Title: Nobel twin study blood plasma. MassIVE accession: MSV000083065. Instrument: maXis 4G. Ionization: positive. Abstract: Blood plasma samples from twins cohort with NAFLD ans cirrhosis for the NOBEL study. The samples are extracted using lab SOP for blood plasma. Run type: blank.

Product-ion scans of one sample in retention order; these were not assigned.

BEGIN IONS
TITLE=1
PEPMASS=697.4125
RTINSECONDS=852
697.4137 999
519.0140 27
325.1835 27
271.1173 42
246.0728 34
223.0956 25
223.0623 36
191.9006 31
190.9030 55
140.0499 31
END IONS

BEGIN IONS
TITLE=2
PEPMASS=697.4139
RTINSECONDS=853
697.4150 999
570.9728 41
383.1735 30
375.1663 36
341.1605 30
271.1507 37
190.9019 189
123.0712 30
123.0432 41
113.1384 30
END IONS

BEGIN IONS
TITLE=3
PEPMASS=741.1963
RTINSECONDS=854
503.1047 405
429.0870 424
359.0287 596
301.0644 347
300.0653 350
299.0606 999
281.0520 283
225.0419 387
167.0565 272
149.0454 423
END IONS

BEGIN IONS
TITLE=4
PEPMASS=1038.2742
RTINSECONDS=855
430.0907 265
429.0899 453
359.0324 266
355.0721 999
300.0614 271
299.0617 808
281.0504 294
239.0959 636
225.0450 361
221.0892 267
END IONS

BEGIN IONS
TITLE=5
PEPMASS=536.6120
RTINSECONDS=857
536.6130 999
299.3099 81
283.2873 34
282.2795 608
281.2985 87
281.0500 38
266.9973 41
189.0015 30
177.0873 31
123.1175 33
END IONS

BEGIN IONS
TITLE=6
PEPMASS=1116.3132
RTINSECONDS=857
445.1232 443
429.0887 399
371.1038 681
359.0308 540
356.0676 879
355.0687 999
341.0175 414
299.0629 719
281.0509 407
266.9991 370
END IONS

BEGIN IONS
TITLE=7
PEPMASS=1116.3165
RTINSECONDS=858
445.1252 266
429.0926 442
372.1079 226
371.1039 303
359.0268 368
357.0687 258
355.0723 999
299.0613 225
285.0107 268
225.0442 295
END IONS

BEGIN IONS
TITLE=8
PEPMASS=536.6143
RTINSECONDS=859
536.6146 999
489.8041 60
371.1071 30
367.0552 29
299.2926 30
283.2808 52
282.2812 373
281.2978 52
279.1259 42
223.0652 44
END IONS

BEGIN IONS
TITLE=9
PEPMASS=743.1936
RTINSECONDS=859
741.4352 912
504.1097 268
503.1136 346
429.0929 239
355.0756 239
299.0639 999
281.0535 212
239.0923 271
225.0450 245
167.0556 232
END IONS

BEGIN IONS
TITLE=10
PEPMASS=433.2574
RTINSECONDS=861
433.2586 999
311.1470 76
267.1256 107
247.0947 70
209.0811 76
207.0591 71
206.8997 107
153.0886 66
126.0301 76
121.1013 82
END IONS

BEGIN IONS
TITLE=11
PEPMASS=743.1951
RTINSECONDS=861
741.4388 999
686.4410 113
503.1132 166
301.0612 156
300.0591 109
299.0606 546
283.0262 148
281.0538 117
167.0565 195
149.0457 232
END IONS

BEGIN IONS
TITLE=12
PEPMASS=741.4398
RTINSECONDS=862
741.4376 999
685.4333 180
429.0996 100
346.9672 119
301.0625 132
300.0626 194
299.0627 652
283.0325 100
281.0511 128
239.0966 120
END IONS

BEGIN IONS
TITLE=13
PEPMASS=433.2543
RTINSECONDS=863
433.2561 999
406.7834 49
388.7842 44
357.1570 47
304.1240 44
247.0175 48
217.0863 61
191.0293 67
158.9532 45
85.0989 62
END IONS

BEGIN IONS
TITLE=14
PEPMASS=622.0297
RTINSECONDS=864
622.0300 999
558.0112 25
540.0090 101
455.9927 19
413.9735 31
393.9722 28
331.9543 30
289.9442 35
245.9398 20
212.9152 35
END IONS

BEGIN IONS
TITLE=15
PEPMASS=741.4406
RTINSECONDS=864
741.4416 999
739.4931 100
685.4312 151
359.0322 76
355.0738 72
285.0140 72
253.1046 69
249.1113 80
91.0563 99
80.9488 72
END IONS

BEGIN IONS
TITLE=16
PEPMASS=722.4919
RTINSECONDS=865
686.4382 136
685.4406 999
664.4564 161
663.4570 218
608.3909 63
551.3342 160
495.2651 219
439.2016 133
383.1364 69
327.0813 63
END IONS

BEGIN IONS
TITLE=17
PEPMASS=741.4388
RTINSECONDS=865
741.4422 999
685.4360 223
437.2228 60
431.0811 109
403.1897 98
357.1479 62
355.0627 77
299.0643 88
241.1162 60
147.0653 59
END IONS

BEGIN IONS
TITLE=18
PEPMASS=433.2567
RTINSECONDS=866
433.2588 999
431.2046 97
347.1214 75
333.1962 71
281.1052 70
263.0949 70
209.0757 70
184.0303 93
123.0451 70
99.0412 113
END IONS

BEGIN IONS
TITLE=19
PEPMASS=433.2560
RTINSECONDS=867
433.2566 999
389.1240 54
355.2516 54
340.7471 57
315.9489 82
216.9220 58
154.0873 68
138.9844 79
123.1041 57
80.9482 106
END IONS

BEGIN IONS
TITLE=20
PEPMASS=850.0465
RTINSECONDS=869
850.0384 127
808.9960 327
808.0015 999
693.9962 102
675.9865 278
320.9225 91
319.9348 72
247.9342 81
234.9687 79
185.9535 81
END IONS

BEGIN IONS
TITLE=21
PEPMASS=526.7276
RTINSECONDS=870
487.3801 153
384.9139 171
279.0789 150
208.9146 179
191.9025 365
191.0347 241
190.9012 999
181.0846 175
161.0958 153
138.0988 164
END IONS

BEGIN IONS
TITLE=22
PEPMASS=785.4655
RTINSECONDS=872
785.4625 999
781.3914 63
559.5212 81
498.8392 63
447.2227 77
414.7199 63
249.0823 66
184.0736 672
137.0541 64
124.0857 100
END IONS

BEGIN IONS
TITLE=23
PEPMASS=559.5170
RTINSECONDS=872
559.5214 999
557.2639 37
395.1455 43
253.1511 52
226.9546 40
225.8747 36
191.0887 38
158.9676 35
149.1305 47
103.0169 47
END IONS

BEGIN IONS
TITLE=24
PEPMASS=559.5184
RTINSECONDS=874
559.5186 999
424.9512 18
352.9089 21
342.7735 12
223.0614 13
123.0412 13
120.9650 17
119.0067 12
107.9719 18
80.9481 32
END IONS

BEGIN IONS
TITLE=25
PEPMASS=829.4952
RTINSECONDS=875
829.4887 999
827.7922 138
411.2176 138
318.8418 141
226.9521 125
184.0714 551
140.0695 220
117.9613 143
90.9774 125
86.0625 123
END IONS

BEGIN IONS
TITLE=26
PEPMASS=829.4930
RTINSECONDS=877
829.4890 999
827.6969 76
540.3768 81
352.7978 73
310.8356 89
226.9565 127
218.9126 76
216.9176 92
184.0732 444
145.9321 84
END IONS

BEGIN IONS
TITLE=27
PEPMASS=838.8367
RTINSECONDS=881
836.6647 451
835.6714 479
776.5866 305
654.6213 559
652.6174 364
566.8761 427
430.9159 298
362.9297 527
226.9483 999
158.9635 406
END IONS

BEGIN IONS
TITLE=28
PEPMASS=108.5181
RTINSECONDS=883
107.0147 143
106.0143 442
100.0103 37
98.0130 559
97.0099 999
92.0072 31
89.0035 71
88.0050 428
78.9984 110
END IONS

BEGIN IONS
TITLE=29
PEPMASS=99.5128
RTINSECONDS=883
98.0076 191
97.0101 999
89.0027 98
88.0046 530
78.9995 134
END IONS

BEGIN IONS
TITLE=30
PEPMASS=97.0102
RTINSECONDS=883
97.0095 999
94.0123 110
92.9947 61
89.9533 45
89.0125 158
88.0044 275
83.9982 58
83.9421 55
END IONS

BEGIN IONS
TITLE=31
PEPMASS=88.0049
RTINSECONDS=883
88.0053 999
84.9945 161
80.9388 48
79.9998 76
78.9986 146
78.8711 42
77.0028 46
76.9352 197
75.9354 47
END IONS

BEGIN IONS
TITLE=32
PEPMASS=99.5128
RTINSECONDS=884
98.0070 298
97.0100 999
89.0029 145
88.0048 646
83.9972 36
78.9992 125
END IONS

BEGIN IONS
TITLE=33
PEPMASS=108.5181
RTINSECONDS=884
106.0161 290
100.0135 68
98.0131 999
97.0095 794
89.0005 115
88.0052 533
87.0050 99
78.9994 111
77.9993 47
75.9440 48
END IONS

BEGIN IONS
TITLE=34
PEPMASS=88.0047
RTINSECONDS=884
88.0052 999
84.0010 87
80.9404 27
79.9955 58
77.9977 35
END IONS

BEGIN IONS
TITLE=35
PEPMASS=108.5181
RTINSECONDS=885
106.0160 487
105.0158 69
98.0127 999
97.0102 604
96.0099 445
88.0051 412
87.0050 567
86.0065 152
84.0009 83
79.0002 203
END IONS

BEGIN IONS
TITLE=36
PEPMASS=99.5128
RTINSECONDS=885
98.0073 206
97.0100 999
96.0100 81
89.0027 116
88.0048 581
87.0058 54
78.9991 107
END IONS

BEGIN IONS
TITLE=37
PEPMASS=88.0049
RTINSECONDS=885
88.0039 999
86.0080 424
85.0018 139
84.0043 272
79.9965 115
79.0001 127
77.0041 124
76.9326 421
75.0493 124
74.9967 224
END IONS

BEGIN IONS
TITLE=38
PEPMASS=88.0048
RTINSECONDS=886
88.0031 999
86.0069 878
85.9831 235
84.9450 216
84.0042 509
79.0177 274
78.0206 204
78.0007 515
76.9303 223
76.0200 318
END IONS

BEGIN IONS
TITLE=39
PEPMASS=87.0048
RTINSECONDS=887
87.0062 999
81.9395 196
78.9996 155
77.9973 196
END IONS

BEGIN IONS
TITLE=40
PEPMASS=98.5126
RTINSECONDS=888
97.0104 197
96.0100 825
95.0120 33
88.0050 104
87.0047 999
86.0064 43
77.9993 134
END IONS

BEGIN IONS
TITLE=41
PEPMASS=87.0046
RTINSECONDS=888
87.0049 999
85.0038 162
77.9978 137
76.0944 158
END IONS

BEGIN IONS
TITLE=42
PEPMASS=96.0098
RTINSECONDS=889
96.0092 570
94.0127 626
92.9940 148
89.9101 148
88.0095 180
87.0056 722
86.0060 999
85.0073 353
81.0314 140
77.9413 148
END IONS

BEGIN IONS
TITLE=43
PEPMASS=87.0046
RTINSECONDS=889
87.0038 999
85.0267 63
82.9959 106
77.9983 45
END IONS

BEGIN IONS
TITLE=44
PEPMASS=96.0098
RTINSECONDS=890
96.0084 999
94.0134 415
90.9470 184
89.9383 149
87.0048 574
86.0054 502
77.9996 241
77.9383 113
77.0247 200
77.0044 205
END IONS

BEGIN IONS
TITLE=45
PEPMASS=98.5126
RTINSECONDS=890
97.0108 93
96.0100 773
88.0052 32
87.0047 999
86.0067 41
77.9992 151
END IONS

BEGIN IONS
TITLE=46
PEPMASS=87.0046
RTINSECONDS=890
87.0055 999
85.0218 221
85.0074 188
84.0194 81
82.9963 33
79.9427 57
77.0015 285
END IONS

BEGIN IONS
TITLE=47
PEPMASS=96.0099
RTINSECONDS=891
94.0130 457
90.9507 112
87.0036 999
86.0071 98
81.0346 114
80.9983 95
77.9973 264
77.0006 220
END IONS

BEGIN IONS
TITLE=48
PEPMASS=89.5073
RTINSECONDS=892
87.0045 999
86.0069 38
82.9971 35
77.9993 140
END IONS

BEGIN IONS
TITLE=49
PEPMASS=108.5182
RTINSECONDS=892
105.0150 57
99.0129 36
98.0144 61
96.0103 662
95.0115 265
87.0045 999
86.0070 348
82.9972 48
77.9997 180
77.0019 64
END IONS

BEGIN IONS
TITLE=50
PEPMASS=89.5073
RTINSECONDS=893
88.0062 30
87.0045 999
86.0074 42
77.9993 121
END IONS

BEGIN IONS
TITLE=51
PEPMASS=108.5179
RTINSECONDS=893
105.0151 68
104.0181 51
98.0143 95
96.0098 536
95.0122 262
87.0046 999
86.0071 364
81.9987 32
77.9991 162
77.0012 40
END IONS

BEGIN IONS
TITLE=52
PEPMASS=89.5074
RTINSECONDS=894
88.0046 32
87.0045 999
86.0069 48
77.9991 100
END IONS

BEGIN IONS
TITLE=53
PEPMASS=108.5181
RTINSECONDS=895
105.0151 103
104.0177 41
98.0147 69
97.0083 35
96.0098 515
95.0123 242
87.0046 999
86.0070 287
77.9993 162
77.0012 69
END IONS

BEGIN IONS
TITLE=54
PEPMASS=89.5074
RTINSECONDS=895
87.0046 999
86.0071 36
82.9967 31
79.0184 39
77.9992 120
END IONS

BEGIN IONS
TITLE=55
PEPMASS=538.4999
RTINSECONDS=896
507.9888 143
507.4974 999
498.4949 921
489.8025 151
466.7649 127
466.2424 174
402.7550 130
381.7939 127
367.8690 166
247.9320 125
END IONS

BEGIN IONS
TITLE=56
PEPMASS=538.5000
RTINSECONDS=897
526.9927 382
519.5025 363
518.9949 398
510.0012 999
507.4954 519
498.4980 269
489.7961 297
380.2371 312
365.8294 273
220.9032 324
END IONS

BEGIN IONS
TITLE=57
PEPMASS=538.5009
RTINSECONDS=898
520.6943 285
519.0025 718
509.9993 999
507.4942 345
500.9989 452
498.4943 813
480.4828 396
413.7458 194
407.7990 190
84.9586 214
END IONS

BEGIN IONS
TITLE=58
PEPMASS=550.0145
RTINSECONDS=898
540.5021 106
538.9995 297
538.4967 896
529.5018 135
527.9886 151
527.4971 249
526.9932 999
508.9768 101
133.9733 103
115.9596 190
END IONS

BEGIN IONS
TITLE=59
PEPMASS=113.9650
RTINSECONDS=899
113.9633 999
111.9692 78
108.9579 124
107.0135 66
100.9432 139
98.0085 211
90.9478 762
89.0028 235
87.0020 58
79.9959 58
END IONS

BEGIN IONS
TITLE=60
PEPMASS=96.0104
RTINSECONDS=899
96.0097 429
90.9480 48
87.0042 999
86.0073 294
81.9366 65
78.0001 215
END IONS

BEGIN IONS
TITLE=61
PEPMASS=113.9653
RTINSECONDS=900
113.9638 999
108.9571 103
107.0141 65
100.9433 116
99.0040 32
98.0063 67
97.9305 43
90.9480 480
89.0030 126
87.0040 55
END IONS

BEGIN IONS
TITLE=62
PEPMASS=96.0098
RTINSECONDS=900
96.0102 404
90.9487 105
87.0050 999
86.0075 252
82.9976 46
81.9380 68
77.9996 225
77.0008 34
END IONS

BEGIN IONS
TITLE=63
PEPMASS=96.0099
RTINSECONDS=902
96.0096 300
90.9486 73
89.9417 49
87.0043 999
86.0065 259
81.9375 92
78.0000 123
77.0016 80
END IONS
